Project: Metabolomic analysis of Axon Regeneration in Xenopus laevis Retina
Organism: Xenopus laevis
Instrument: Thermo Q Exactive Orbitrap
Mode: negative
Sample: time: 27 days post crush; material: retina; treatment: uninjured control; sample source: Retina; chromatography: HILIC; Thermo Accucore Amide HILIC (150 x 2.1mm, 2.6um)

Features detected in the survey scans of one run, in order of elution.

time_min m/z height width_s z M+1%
1.09 255.7705 5.6e3 4 - -
1.09 236.7588 5.2e3 5 - -
1.09 339.2001 5.2e3 4 - -
1.09 250.8841 5.2e3 6 - -
1.09 168.8747 5.0e3 7 - -
1.09 306.7723 5.0e3 4 - -
1.09 318.7982 4.9e3 9 - -
1.09 172.0919 4.7e3 6 - -
1.09 400.9095 4.4e3 8 - -
1.09 226.8012 4.2e3 17 - -
1.09 306.9193 4.1e3 15 - -
1.09 386.8415 3.9e3 8 - -
1.09 110.9326 3.9e3 15 - -
1.09 118.9296 3.8e3 8 - -
1.09 240.8552 3.6e3 7 - -
1.09 394.8908 3.6e3 5 - -
1.09 130.9566 3.0e3 6 - -
1.09 588.8982 2.9e3 12 - -
1.09 404.8466 2.9e3 4 - -
1.09 161.8749 2.8e3 8 - -
1.09 260.9164 2.8e3 12 - -
1.09 297.1531 2.7e3 6 - -
1.09 219.0902 2.6e3 8 - -
1.09 183.8476 2.6e3 9 - -
1.09 235.8246 2.4e3 8 - -
1.09 88.0027 2.4e3 14 - -
1.09 250.8001 2.3e3 13 - -
1.09 98.9478 2.2e3 10 - -
1.09 334.8640 2.2e3 5 - -
1.09 173.8674 2.2e3 7 - -
1.11 164.0039 2.4e4 17 - -
1.11 186.1030 1.6e4 5 - -
1.11 132.8641 1.6e4 8 - -
1.11 194.9880 1.4e4 9 - -
1.11 224.8033 1.1e4 16 - -
1.11 233.8272 4.4e3 8 - -
1.11 156.0557 4.2e3 7 - -
1.11 212.8343 4.0e3 7 - -
1.11 239.7931 2.6e3 43 - -
1.11 376.8126 2.5e3 8 - -
1.11 143.8641 2.2e3 9 - -
1.11 116.9274 2.1e3 28 - -
1.13 172.0831 5.6e3 29 - -
1.13 162.8653 3.5e3 10 - -
1.15 314.7291 1.8e4 8 - -
1.15 158.8700 1.1e4 15 - -
1.15 181.8601 5.0e3 4 - -
1.15 171.8298 4.8e3 64 - -
1.16 177.8647 1.7e4 18 - -
1.16 132.8693 1.5e4 9 - -
1.16 229.7907 8.9e3 18 - -
1.16 316.7265 8.5e3 8 - -
1.16 231.8291 7.0e3 7 - -
1.16 160.8669 5.7e3 16 - -
1.16 269.7460 4.1e3 9 - -
1.16 789.3537 3.2e3 5 - -
1.16 123.9102 2.6e3 8 - -
1.16 245.8527 2.4e3 14 - -
1.18 138.0045 1.4e4 10 - -
1.22 68.9944 2.2e4 9 - -
1.22 112.9823 7.6e3 16 - -
1.23 178.8797 2.0e4 15 - -
1.23 193.8149 1.7e4 6 - -
1.23 165.9021 3.4e3 22 - -
1.23 132.8820 2.3e3 12 - -
1.25 164.0039 2.4e4 9 - -
1.25 105.9592 1.9e4 23 - -
1.25 167.8358 1.8e4 4 - -
1.25 178.9766 1.8e4 18 - -
1.27 159.8685 3.4e4 12 - -
1.27 102.9556 1.9e4 4 - -
1.27 138.0045 1.4e4 8 - -
1.27 135.9699 1.3e4 10 - -
1.27 173.0842 9.7e3 14 - -
1.27 108.9344 7.6e3 4 - -
1.27 128.8770 3.9e3 6 - -
1.29 162.9815 4.8e4 9 - -
1.29 107.9926 3.8e4 9 - -
1.29 144.9908 2.4e4 22 - -
1.32 187.8608 1.2e4 7 - -
1.32 87.7122 2.3e3 22 - -
1.34 80.9729 5.8e3 7 - -
1.34 172.0915 4.4e3 13 - -
1.36 123.9009 4.7e4 8 - -
1.36 68.9944 2.0e4 10 - -
1.36 194.9880 1.9e4 13 - -
1.37 248.9604 4.8e4 4 - -
1.37 128.9585 4.4e4 4 - -
1.37 172.8671 4.3e4 4 - -
1.37 307.9608 4.3e4 5 - -
1.37 142.8956 4.0e4 22 - -
1.37 158.8458 3.9e4 4 - -
1.37 189.9309 3.6e4 4 - -
1.37 146.9376 3.0e4 4 - -
1.37 129.9747 2.8e4 4 - -
1.37 178.8147 2.4e4 4 - -
1.37 316.9479 2.3e4 4 - -
1.37 182.8960 2.2e4 4 - -
1.37 166.8323 1.8e4 4 - -
1.37 235.9259 1.7e4 4 - -
1.37 258.9159 1.7e4 4 - -
1.37 186.0013 1.7e4 4 - -
1.37 118.0134 1.6e4 4 - -
1.37 196.9464 1.5e4 4 - -
1.37 179.9020 1.4e4 4 - -
1.37 161.8415 1.4e4 4 - -
1.37 309.9584 1.4e4 6 - -
1.37 138.0045 1.3e4 4 - -
1.37 188.9324 1.3e4 4 - -
1.37 126.8799 1.3e4 4 - -
1.37 191.8544 1.3e4 4 - -
1.37 163.8387 1.2e4 4 - -
1.37 257.8192 1.2e4 4 - -
1.37 264.9345 1.2e4 4 - -
1.37 332.9221 1.1e4 4 - -
1.37 326.8300 1.1e4 4 - -
1.37 255.8220 1.1e4 4 - -
1.37 232.7634 1.1e4 4 - -
1.37 231.9314 1.0e4 4 - -
1.37 384.9356 1.0e4 4 - -
1.37 336.8590 1.0e4 4 - -
1.37 256.0495 1.0e4 5 - -
1.37 234.7614 9.9e3 4 - -
1.37 170.9434 9.9e3 5 - -
1.37 230.7660 9.8e3 4 - -
1.37 311.1688 9.5e3 4 - -
1.37 185.8650 9.5e3 4 - -
1.37 224.8034 9.1e3 6 - -
1.37 325.1844 8.6e3 4 - -
1.37 104.9527 7.3e3 12 - -
1.37 127.8962 6.9e3 6 - -
1.37 174.8641 6.7e3 5 - -
1.37 146.8909 6.6e3 6 - -
1.37 232.1089 6.6e3 4 - -
1.37 238.8580 6.6e3 5 - -
1.37 335.8622 6.5e3 4 - -
1.37 207.9182 6.5e3 4 - -
1.37 238.9315 6.3e3 4 - -
1.37 84.9499 6.1e3 5 - -
1.37 128.8770 6.0e3 6 - -
1.37 181.8992 6.0e3 5 - -
1.37 159.8778 5.6e3 7 - -
1.37 100.9038 5.5e3 6 - -
1.37 178.9035 5.4e3 7 - -
1.37 92.9268 5.2e3 7 - -
1.37 197.9627 5.1e3 12 - -
1.37 498.7841 4.8e3 10 - -
1.37 209.0612 4.3e3 4 - -
1.37 117.0182 4.3e3 16 - -
1.37 159.8443 4.0e3 5 - -
1.37 141.8670 4.0e3 3 - -
1.37 520.9104 3.2e3 4 - -
1.37 247.8901 3.2e3 13 - -
1.37 124.9539 3.1e3 5 - -
1.37 159.8859 3.1e3 7 - -
1.37 173.8674 2.8e3 7 - -
1.37 105.0181 2.7e3 10 - -
1.37 265.9508 2.7e3 17 - -
1.37 170.8717 2.5e3 8 - -
1.37 245.9472 2.5e3 12 - -
1.37 227.8942 2.4e3 3 - -
1.37 156.8726 2.4e3 10 - -
1.37 126.9039 2.4e3 6 - -
1.37 150.0022 2.3e3 13 - -
1.37 254.9057 2.3e3 7 - -
1.37 126.9793 2.2e3 20 - -
1.37 789.4166 2.2e3 13 - -
1.37 267.8482 2.1e3 9 - -
1.39 102.9008 2.9e3 5 - -
1.39 210.9002 2.2e3 22 - -
1.44 180.8992 1.7e4 6 - -
1.44 189.8918 3.1e3 17 - -
1.44 196.8521 2.1e3 18 - -
1.46 178.8797 1.9e4 9 - -
1.48 248.9605 3.3e4 5 - -
1.48 128.9585 2.9e4 5 - -
1.48 316.9480 2.2e4 4 - -
1.48 129.9748 1.7e4 5 - -
1.48 384.9357 1.2e4 4 - -
1.48 196.9465 8.6e3 5 - -
1.48 332.9222 8.1e3 5 - -
1.48 452.9232 6.9e3 5 - -
1.48 326.9035 3.6e3 13 - -
1.48 400.9096 3.5e3 10 - -
1.48 118.9296 2.8e3 10 - -
1.48 87.7097 2.5e3 13 - -
1.50 307.9608 4.9e4 5 - -
1.50 159.8685 4.5e4 17 - -
1.50 207.8363 3.9e4 7 - -
1.50 158.8459 3.5e4 4 - -
1.50 164.0040 3.5e4 18 1 3
1.50 172.8671 3.4e4 4 - -
1.50 186.1030 3.0e4 5 - -
1.50 144.9908 2.7e4 15 - -
1.50 193.8150 2.7e4 6 - -
1.50 146.9377 2.6e4 4 - -
1.50 148.0064 2.5e4 6 - -
1.50 194.9880 2.4e4 19 - -
1.50 105.9592 2.3e4 21 - -
1.50 178.8148 2.2e4 5 - -
